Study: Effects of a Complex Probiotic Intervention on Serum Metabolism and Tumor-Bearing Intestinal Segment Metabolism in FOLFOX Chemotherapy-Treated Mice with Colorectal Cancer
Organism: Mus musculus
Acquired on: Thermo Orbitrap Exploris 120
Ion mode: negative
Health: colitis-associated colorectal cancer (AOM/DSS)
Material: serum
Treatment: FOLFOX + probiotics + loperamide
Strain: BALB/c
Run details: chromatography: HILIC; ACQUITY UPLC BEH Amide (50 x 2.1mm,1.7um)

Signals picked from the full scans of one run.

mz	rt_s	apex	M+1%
461.107	112	1.2e6	-
959.643	112	1.1e6	-
612.302	112	1.0e6	36
636.421	112	8.8e5	31
156.990	112	6.4e5	-
155.001	112	6.1e5	-
151.006	112	6.0e5	-
628.278	112	5.6e5	-
253.216	112	5.5e5	-
262.059	112	5.2e5	-
588.359	112	5.1e5	-
1043.605	112	4.7e5	-
612.260	112	4.6e5	-
659.511	112	4.5e5	-
606.231	112	4.3e5	-
286.103	112	3.9e5	-
494.323	112	3.8e5	-
757.389	112	3.7e5	-
712.331	112	3.1e5	-
172.957	112	2.9e5	-
570.338	112	2.5e5	-
863.634	112	2.3e5	-
541.327	112	2.2e5	-
147.029	112	2.0e5	-
630.274	112	1.8e5	-
639.322	112	1.8e5	-
1097.624	113	1.8e6	-
598.371	113	1.1e6	58
1099.627	113	1.1e6	57
652.321	113	1.1e6	29
277.082	113	1.0e6	-
995.606	113	8.5e5	-
975.637	113	5.6e5	-
537.329	113	5.0e5	-
450.298	113	4.9e5	-
235.973	113	4.7e5	-
613.384	113	4.4e5	-
887.681	113	4.1e5	61
657.494	113	3.8e5	-
652.489	113	3.2e5	-
957.627	113	3.1e5	-
219.174	113	3.1e5	-
576.329	113	3.0e5	-
517.254	113	2.4e5	-
528.284	113	2.4e5	-
95.025	113	1.9e5	-
116.071	113	1.7e5	-
552.329	113	8.4e5	-
708.347	113	7.0e5	-
460.282	113	5.2e5	-
630.373	113	4.2e5	-
156.066	113	3.9e5	-
611.370	113	3.8e5	-
932.599	113	3.2e5	-
1067.678	113	3.2e5	-
262.092	113	2.7e5	-
650.473	113	2.7e5	-
227.201	113	2.3e5	-
114.056	113	1.6e5	-
179.055	113	1.6e5	-
664.378	114	1.9e6	-
201.112	114	1.7e6	-
1055.661	114	1.3e6	-
98.024	114	1.3e6	-
552.306	114	1.2e6	-
605.321	114	1.1e6	-
777.572	114	8.9e5	-
640.333	114	8.0e5	-
528.307	114	7.7e5	-
1126.654	114	5.3e5	-
656.307	114	4.0e5	-
740.363	114	3.5e5	-
214.108	114	3.4e5	-
189.112	114	2.0e5	-
606.375	115	1.6e6	-
437.266	115	1.1e6	-
680.352	115	8.6e5	33
612.385	115	6.9e5	-
594.375	115	6.3e5	-
211.108	115	5.7e5	-
88.004	115	3.3e5	-
101.172	115	1.6e6	-
565.360	115	1.5e6	-
897.540	115	1.3e6	-
967.548	116	1.4e6	-
221.640	116	1.3e6	-
520.245	116	5.0e5	-
1091.723	117	6.7e5	-
236.104	117	4.6e5	-
1099.688	117	1.2e6	-
506.324	117	1.1e6	-
1047.641	117	9.1e5	-
596.426	117	8.0e5	-
581.320	118	2.0e6	-
1053.655	118	1.8e6	-
1063.688	118	1.7e6	-
249.087	118	1.5e6	-
810.525	118	1.0e6	47
1010.614	118	8.9e5	-
98.024	119	1.2e6	-
